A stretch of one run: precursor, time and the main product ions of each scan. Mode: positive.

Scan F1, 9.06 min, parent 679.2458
| m/z | rel. int. |
|---|---|
| 365.1312 | 100 |
| 337.1063 | 46 |
| 366.1320 | 37 |
| 338.1118 | 26 |
| 677.4713 | 24 |
| 677.5531 | 20 |
| 175.1351 | 12 |
| 131.0522 | 11 |
| 367.1402 | 10 |
| 101.0984 | 10 |

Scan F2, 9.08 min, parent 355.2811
| m/z | rel. int. |
|---|---|
| 355.2785 | 100 |
| 353.3488 | 9 |

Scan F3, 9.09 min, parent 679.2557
| m/z | rel. int. |
|---|---|
| 365.1340 | 100 |
| 337.1098 | 29 |
| 337.0880 | 22 |
| 366.1289 | 21 |
| 677.4862 | 16 |
| 677.5280 | 10 |
| 183.0518 | 9 |
| 365.0740 | 8 |
| 233.1738 | 8 |
| 337.9995 | 6 |

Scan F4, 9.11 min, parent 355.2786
| m/z | rel. int. |
|---|---|
| 355.2831 | 100 |
| 164.1655 | 10 |
| 179.1300 | 10 |
| 293.2947 | 9 |
| 201.1650 | 8 |
| 205.1945 | 8 |
| 147.1204 | 6 |
| 279.2340 | 4 |
| 353.2523 | 4 |

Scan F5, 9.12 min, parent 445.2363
| m/z | rel. int. |
|---|---|
| 443.3347 | 100 |
| 179.0656 | 26 |
| 114.0754 | 22 |
| 85.0933 | 21 |
| 180.0722 | 17 |
| 89.0563 | 16 |
| 391.2531 | 15 |
| 185.0612 | 15 |
| 319.2965 | 13 |
| 301.3016 | 13 |

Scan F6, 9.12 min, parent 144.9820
| m/z | rel. int. |
|---|---|
| 144.9857 | 100 |
| 121.9670 | 76 |
| 103.9426 | 14 |

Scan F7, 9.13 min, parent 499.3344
| m/z | rel. int. |
|---|---|
| 499.3381 | 100 |
| 163.0863 | 20 |
| 215.1056 | 17 |
| 475.3716 | 17 |
| 190.0942 | 17 |
| 324.9759 | 17 |
| 439.4418 | 17 |
| 497.4197 | 16 |
| 109.1067 | 14 |
| 405.4347 | 14 |

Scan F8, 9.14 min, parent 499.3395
| m/z | rel. int. |
|---|---|
| 215.0946 | 100 |
| 233.1243 | 86 |
| 159.1044 | 81 |
| 91.8792 | 79 |
| 307.2627 | 79 |
| 223.2463 | 69 |
| 496.4325 | 68 |
| 452.3522 | 58 |
| 274.8956 | 57 |
| 497.4102 | 54 |

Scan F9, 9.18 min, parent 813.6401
| m/z | rel. int. |
|---|---|
| 813.6326 | 100 |
| 811.6225 | 29 |
| 810.5760 | 12 |
| 810.6522 | 4 |
| 811.4943 | 4 |
| 307.2614 | 4 |
| 616.5030 | 4 |
| 557.4034 | 4 |
| 355.0519 | 3 |
| 810.4848 | 3 |

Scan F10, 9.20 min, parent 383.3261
| m/z | rel. int. |
|---|---|
| 383.3312 | 100 |
| 161.0937 | 27 |
| 247.2423 | 18 |
| 93.0759 | 12 |
| 163.0984 | 12 |
| 137.1309 | 11 |
| 381.2924 | 11 |
| 381.3669 | 10 |
| 95.0867 | 9 |
| 201.1566 | 9 |

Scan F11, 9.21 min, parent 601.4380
| m/z | rel. int. |
|---|---|
| 601.4377 | 100 |
| 317.1712 | 98 |
| 411.3592 | 92 |
| 411.3171 | 34 |
| 365.1177 | 24 |
| 264.2126 | 20 |
| 413.3773 | 19 |
| 599.4619 | 17 |
| 317.1182 | 16 |
| 249.1480 | 15 |

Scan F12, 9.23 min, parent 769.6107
| m/z | rel. int. |
|---|---|
| 769.6055 | 100 |
| 767.5989 | 65 |
| 767.4808 | 16 |
| 307.1790 | 7 |
| 175.1366 | 6 |
| 766.5561 | 6 |
| 117.0701 | 6 |
| 209.1174 | 6 |
| 233.1571 | 6 |
| 233.1366 | 6 |

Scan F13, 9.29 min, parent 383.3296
| m/z | rel. int. |
|---|---|
| 383.3309 | 100 |
| 121.0745 | 10 |
| 243.1809 | 7 |
| 137.1001 | 5 |
| 189.1597 | 5 |
| 299.2744 | 5 |
| 381.3136 | 5 |
| 241.2170 | 5 |
| 252.1731 | 5 |
| 327.0670 | 4 |

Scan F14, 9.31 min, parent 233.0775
| m/z | rel. int. |
|---|---|
| 230.8947 | 100 |

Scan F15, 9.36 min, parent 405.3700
| m/z | rel. int. |
|---|---|
| 405.3720 | 100 |
| 337.1005 | 35 |
| 203.1708 | 14 |
| 309.2580 | 14 |
| 167.1074 | 12 |
| 191.1686 | 12 |
| 279.2198 | 12 |
| 163.0795 | 10 |
| 223.1646 | 10 |
| 374.2863 | 9 |

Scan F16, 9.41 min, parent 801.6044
| m/z | rel. int. |
|---|---|
| 801.6069 | 100 |
| 798.6267 | 14 |
| 799.6314 | 11 |
| 323.2554 | 9 |
| 799.5586 | 9 |
| 799.4691 | 7 |
| 175.0984 | 5 |
| 117.0961 | 5 |
| 291.1624 | 5 |
| 443.3611 | 5 |

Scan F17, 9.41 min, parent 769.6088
| m/z | rel. int. |
|---|---|
| 769.6048 | 100 |
| 767.5856 | 29 |
| 115.0732 | 8 |
| 487.3582 | 7 |
| 765.5753 | 7 |
| 765.5564 | 7 |
| 485.3105 | 5 |
| 766.5798 | 5 |
| 309.2849 | 5 |
| 233.1824 | 5 |

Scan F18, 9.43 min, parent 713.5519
| m/z | rel. int. |
|---|---|
| 713.5494 | 100 |
| 711.5684 | 8 |
| 233.1593 | 8 |
| 115.0766 | 8 |
| 291.2155 | 8 |
| 117.0924 | 7 |
| 99.0789 | 6 |
| 175.1243 | 6 |
| 337.1086 | 6 |
| 505.3213 | 5 |

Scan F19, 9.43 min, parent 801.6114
| m/z | rel. int. |
|---|---|
| 801.6029 | 100 |
| 799.6075 | 14 |
| 798.4900 | 8 |
| 799.5025 | 7 |
| 799.6684 | 7 |
| 798.6649 | 7 |
| 532.4150 | 7 |
| 543.3820 | 6 |
| 641.6161 | 6 |
| 335.1650 | 6 |

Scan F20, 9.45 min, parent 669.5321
| m/z | rel. int. |
|---|---|
| 669.5236 | 100 |
| 667.5457 | 42 |
| 667.4844 | 12 |
| 425.4240 | 7 |
| 469.3471 | 7 |
| 118.0846 | 7 |
| 540.4103 | 6 |
| 381.1564 | 5 |
| 397.3587 | 5 |
| 612.2755 | 5 |

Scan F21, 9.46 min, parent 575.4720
| m/z | rel. int. |
|---|---|
| 321.2417 | 100 |
| 303.2034 | 66 |
| 127.0715 | 64 |
| 293.0213 | 64 |
| 178.0059 | 62 |
| 322.2469 | 56 |
| 297.9494 | 54 |
| 337.1210 | 49 |
| 554.2061 | 48 |
| 92.9368 | 44 |

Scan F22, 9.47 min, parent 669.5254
| m/z | rel. int. |
|---|---|
| 669.5259 | 100 |
| 667.5496 | 27 |
| 667.4645 | 10 |
| 469.3466 | 8 |
| 365.0962 | 4 |
| 403.3293 | 3 |
| 649.4171 | 3 |
| 599.4727 | 3 |
| 417.2570 | 3 |
| 365.1443 | 3 |

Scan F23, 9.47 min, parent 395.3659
| m/z | rel. int. |
|---|---|
| 395.3612 | 100 |
| 159.1163 | 23 |
| 185.1366 | 14 |
| 91.0486 | 14 |
| 213.1634 | 13 |
| 157.1007 | 12 |
| 286.2658 | 12 |
| 189.1187 | 11 |
| 185.1114 | 10 |
| 201.1088 | 10 |

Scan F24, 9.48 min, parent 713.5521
| m/z | rel. int. |
|---|---|
| 713.5479 | 100 |
| 117.0903 | 30 |
| 175.1349 | 23 |
| 233.1700 | 17 |
| 711.5840 | 10 |
| 137.0956 | 10 |
| 309.2274 | 10 |
| 710.5788 | 8 |
| 711.5020 | 7 |
| 167.1392 | 7 |

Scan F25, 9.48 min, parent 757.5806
| m/z | rel. int. |
|---|---|
| 757.5795 | 100 |
| 754.6226 | 18 |
| 755.5988 | 13 |
| 412.3705 | 10 |
| 755.4846 | 8 |
| 755.6552 | 7 |
| 269.1786 | 7 |
| 420.0432 | 7 |
| 445.2455 | 7 |
| 302.7049 | 6 |

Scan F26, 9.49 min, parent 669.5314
| m/z | rel. int. |
|---|---|
| 669.5249 | 100 |
| 667.5462 | 22 |
| 118.0850 | 8 |
| 359.3162 | 5 |
| 667.4033 | 4 |
| 323.2513 | 4 |
| 265.2321 | 4 |
| 189.1573 | 3 |
| 288.7890 | 3 |
| 602.4941 | 3 |

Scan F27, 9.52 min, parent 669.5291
| m/z | rel. int. |
|---|---|
| 669.5284 | 100 |
| 667.5242 | 20 |
| 365.1427 | 8 |
| 228.2040 | 5 |
| 240.2342 | 4 |
| 197.1206 | 4 |
| 165.0932 | 4 |
| 578.3569 | 4 |
| 214.1555 | 4 |
| 387.1948 | 4 |

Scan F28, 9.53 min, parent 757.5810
| m/z | rel. int. |
|---|---|
| 757.5809 | 100 |
| 754.6364 | 13 |
| 755.6085 | 9 |
| 755.5953 | 7 |
| 753.5753 | 5 |
| 753.6085 | 5 |
| 313.3183 | 4 |
| 363.1804 | 4 |
| 738.5634 | 4 |
| 333.1529 | 4 |

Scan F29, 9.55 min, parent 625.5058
| m/z | rel. int. |
|---|---|
| 625.4985 | 100 |
| 623.5198 | 10 |
| 623.5526 | 6 |
| 337.1034 | 5 |
| 623.4286 | 5 |
| 232.2050 | 4 |
| 606.5537 | 4 |
| 221.1557 | 4 |
| 250.1360 | 3 |
| 115.1051 | 3 |

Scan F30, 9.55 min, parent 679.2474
| m/z | rel. int. |
|---|---|
| 365.1310 | 100 |
| 337.1010 | 39 |
| 677.5353 | 32 |
| 366.1354 | 24 |
| 365.0393 | 10 |
| 283.2712 | 7 |
| 676.6133 | 7 |
| 177.1026 | 6 |
| 659.5532 | 6 |
| 243.0913 | 6 |

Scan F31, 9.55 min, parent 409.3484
| m/z | rel. int. |
|---|---|
| 407.3522 | 100 |
| 107.0891 | 96 |
| 228.1560 | 83 |
| 197.1226 | 79 |
| 349.6616 | 77 |
| 149.1238 | 70 |
| 185.0103 | 70 |
| 194.2007 | 64 |
| 183.1125 | 63 |
| 227.1289 | 60 |

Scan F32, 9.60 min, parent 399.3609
| m/z | rel. int. |
|---|---|
| 177.1215 | 100 |
| 97.0667 | 88 |
| 328.2415 | 71 |
| 142.1609 | 62 |
| 285.2538 | 60 |
| 379.2550 | 60 |
| 273.2168 | 57 |
| 397.3911 | 57 |
| 109.0637 | 48 |
| 177.1596 | 47 |

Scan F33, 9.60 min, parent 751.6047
| m/z | rel. int. |
|---|---|
| 751.6024 | 100 |
| 227.2015 | 8 |
| 283.2709 | 8 |
| 309.2677 | 6 |
| 749.6450 | 5 |
| 312.2691 | 4 |
| 747.6266 | 4 |
| 364.1858 | 4 |
| 327.1484 | 4 |
| 471.3189 | 4 |

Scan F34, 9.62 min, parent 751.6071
| m/z | rel. int. |
|---|---|
| 751.6040 | 100 |
| 262.2448 | 9 |
| 283.2621 | 5 |
| 747.6224 | 4 |
| 748.5324 | 4 |
| 121.1027 | 4 |
| 749.4557 | 4 |
| 471.2711 | 4 |
| 574.5357 | 4 |
| 405.3158 | 4 |

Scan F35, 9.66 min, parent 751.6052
| m/z | rel. int. |
|---|---|
| 736.6259 | 100 |
| 309.2594 | 79 |
| 319.1372 | 68 |
| 312.2932 | 63 |
| 335.2235 | 61 |
| 411.3671 | 58 |
| 437.2883 | 58 |
| 455.3481 | 56 |
| 99.1202 | 56 |
| 461.2697 | 52 |

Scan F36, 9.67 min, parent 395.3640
| m/z | rel. int. |
|---|---|
| 395.3631 | 100 |
| 337.0976 | 47 |
| 261.2502 | 27 |
| 106.0806 | 24 |
| 213.1613 | 22 |
| 160.1260 | 22 |
| 338.1428 | 22 |
| 174.1026 | 21 |
| 95.0884 | 19 |
| 187.1456 | 19 |

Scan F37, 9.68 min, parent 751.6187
| m/z | rel. int. |
|---|---|
| 749.5711 | 100 |
| 736.6072 | 90 |
| 748.5498 | 83 |
| 311.1718 | 76 |
| 183.1411 | 70 |
| 177.1133 | 64 |
| 237.1283 | 63 |
| 125.1289 | 53 |
| 423.3593 | 51 |
| 469.3331 | 51 |

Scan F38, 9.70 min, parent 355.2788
| m/z | rel. int. |
|---|---|
| 355.2798 | 100 |
| 352.0596 | 8 |
| 279.1769 | 4 |

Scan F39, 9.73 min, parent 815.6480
| m/z | rel. int. |
|---|---|
| 654.6039 | 100 |
| 655.6080 | 37 |
| 636.5864 | 22 |
| 263.2386 | 15 |
| 637.5951 | 14 |
| 262.2514 | 12 |
| 655.5610 | 11 |
| 262.2307 | 9 |
| 280.2647 | 9 |
| 813.6176 | 8 |

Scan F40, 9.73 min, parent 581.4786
| m/z | rel. int. |
|---|---|
| 581.4724 | 100 |
| 262.2523 | 34 |
| 263.2426 | 15 |
| 562.5405 | 13 |
| 544.5232 | 10 |
| 562.5038 | 8 |
| 564.5214 | 8 |
| 280.2593 | 8 |
| 369.3422 | 6 |
| 175.1417 | 6 |

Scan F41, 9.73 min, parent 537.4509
| m/z | rel. int. |
|---|---|
| 537.4490 | 100 |
| 494.1292 | 9 |
| 282.3110 | 8 |
| 491.8244 | 8 |
| 507.7219 | 8 |
| 356.0467 | 8 |
| 535.4469 | 7 |
| 299.2079 | 7 |
| 426.8025 | 6 |
| 535.4879 | 6 |

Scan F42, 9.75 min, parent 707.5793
| m/z | rel. int. |
|---|---|
| 707.5787 | 100 |
| 365.1399 | 70 |
| 366.1301 | 12 |
| 705.5911 | 10 |
| 117.0870 | 10 |
| 365.0214 | 10 |
| 408.3952 | 10 |
| 248.2309 | 9 |
| 337.0919 | 8 |
| 189.1278 | 7 |

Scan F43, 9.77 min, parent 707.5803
| m/z | rel. int. |
|---|---|
| 707.5779 | 100 |
| 365.1343 | 47 |
| 366.1487 | 12 |
| 297.2361 | 5 |
| 175.1388 | 5 |
| 311.2271 | 4 |
| 337.1087 | 4 |
| 687.5331 | 4 |
| 536.4590 | 4 |
| 350.2193 | 4 |

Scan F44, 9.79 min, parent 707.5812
| m/z | rel. int. |
|---|---|
| 707.5725 | 100 |
| 365.1367 | 61 |
| 366.1383 | 17 |
| 366.0976 | 6 |
| 233.1658 | 5 |
| 285.2414 | 5 |
| 367.1495 | 4 |
| 487.3563 | 4 |
| 345.2370 | 4 |
| 398.3927 | 4 |

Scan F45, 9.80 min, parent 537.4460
| m/z | rel. int. |
|---|---|
| 537.4448 | 100 |
| 489.7891 | 10 |
| 311.2579 | 8 |
| 257.0392 | 7 |
| 337.7926 | 6 |
| 521.2859 | 6 |
| 535.4430 | 5 |
| 224.8984 | 5 |
| 147.1076 | 2 |

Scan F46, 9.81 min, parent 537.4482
| m/z | rel. int. |
|---|---|
| 535.3218 | 100 |
| 97.1002 | 73 |
| 489.8030 | 63 |
| 512.8198 | 63 |
| 95.0524 | 61 |
| 207.2171 | 55 |
| 292.8044 | 55 |
| 381.1379 | 53 |
| 371.0996 | 49 |
| 519.3397 | 47 |

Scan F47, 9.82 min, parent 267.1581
| m/z | rel. int. |
|---|---|
| 267.1549 | 100 |
| 107.9466 | 18 |
| 249.1391 | 13 |

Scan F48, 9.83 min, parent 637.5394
| m/z | rel. int. |
|---|---|
| 635.5312 | 100 |
| 325.2006 | 86 |
| 338.7910 | 71 |
| 197.1033 | 66 |
| 619.5655 | 65 |
| 333.1794 | 64 |
| 284.2661 | 63 |
| 389.2574 | 63 |
| 176.1363 | 62 |
| 327.2272 | 52 |

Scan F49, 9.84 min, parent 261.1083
| m/z | rel. int. |
|---|---|
| 261.1111 | 100 |
| 261.0598 | 12 |
| 261.0122 | 6 |
| 260.0938 | 3 |

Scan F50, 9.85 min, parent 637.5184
| m/z | rel. int. |
|---|---|
| 635.5168 | 100 |
| 635.4598 | 53 |
| 325.2057 | 34 |
| 337.0972 | 34 |
| 131.0818 | 33 |
| 255.1555 | 31 |
| 367.2957 | 30 |
| 447.2827 | 26 |
| 157.0935 | 25 |
| 578.4685 | 25 |

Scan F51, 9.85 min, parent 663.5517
| m/z | rel. int. |
|---|---|
| 663.5447 | 100 |
| 337.1092 | 15 |
| 661.4910 | 12 |
| 320.2274 | 11 |
| 279.2356 | 9 |
| 284.2780 | 8 |
| 243.1216 | 7 |
| 321.0500 | 7 |
| 265.2452 | 6 |
| 117.0923 | 6 |

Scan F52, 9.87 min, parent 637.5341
| m/z | rel. int. |
|---|---|
| 637.5361 | 100 |
| 635.5277 | 9 |
| 337.1109 | 7 |
| 325.1899 | 5 |
| 367.1560 | 5 |
| 486.3312 | 4 |
| 227.1923 | 4 |
| 409.7765 | 4 |
| 95.0819 | 3 |
| 342.7211 | 3 |

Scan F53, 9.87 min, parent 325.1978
| m/z | rel. int. |
|---|---|
| 325.1958 | 100 |
| 323.1970 | 29 |
| 107.0902 | 20 |
| 213.0639 | 20 |
| 269.8916 | 14 |
| 282.9474 | 13 |
| 269.1325 | 12 |

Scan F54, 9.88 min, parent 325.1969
| m/z | rel. int. |
|---|---|
| 279.8954 | 100 |

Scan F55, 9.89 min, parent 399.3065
| m/z | rel. int. |
|---|---|
| 399.3122 | 100 |
| 190.8996 | 15 |
| 337.0781 | 13 |
| 377.3977 | 10 |
| 397.3940 | 9 |
| 340.1809 | 8 |
| 336.9958 | 8 |
| 397.2731 | 7 |
| 314.1879 | 7 |
| 234.2373 | 5 |

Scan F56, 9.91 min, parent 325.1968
| m/z | rel. int. |
|---|---|
| 325.1974 | 100 |
| 209.1196 | 15 |
| 323.1377 | 13 |
| 158.9648 | 11 |
| 280.8728 | 11 |
| 223.0684 | 11 |

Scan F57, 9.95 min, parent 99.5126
| m/z | rel. int. |
|---|---|
| 99.5135 | 100 |
| 97.0138 | 63 |
| 87.5061 | 37 |
| 98.0088 | 31 |

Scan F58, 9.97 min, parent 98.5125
| m/z | rel. int. |
|---|---|
| 87.0058 | 100 |
| 97.0110 | 22 |
| 79.9996 | 17 |
| 88.0027 | 17 |
| 96.0084 | 14 |

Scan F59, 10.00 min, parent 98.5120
| m/z | rel. int. |
|---|---|
| 87.0039 | 100 |
| 87.9972 | 30 |
| 96.0128 | 29 |
| 86.9763 | 7 |

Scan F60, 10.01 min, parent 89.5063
| m/z | rel. int. |
|---|---|
| 87.0054 | 100 |
| 87.5020 | 8 |
| 87.2902 | 2 |

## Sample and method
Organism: Homo sapiens
Acquired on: maXis
Preparation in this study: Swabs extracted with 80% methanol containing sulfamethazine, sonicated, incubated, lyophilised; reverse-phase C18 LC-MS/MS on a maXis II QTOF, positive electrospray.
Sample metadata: material: skin swab; extract: 80% methanol; method: reverse phase C18, positive ESI, maXis II; clinical group: deceased; treatment: decomposition of donor body outdoors
Study: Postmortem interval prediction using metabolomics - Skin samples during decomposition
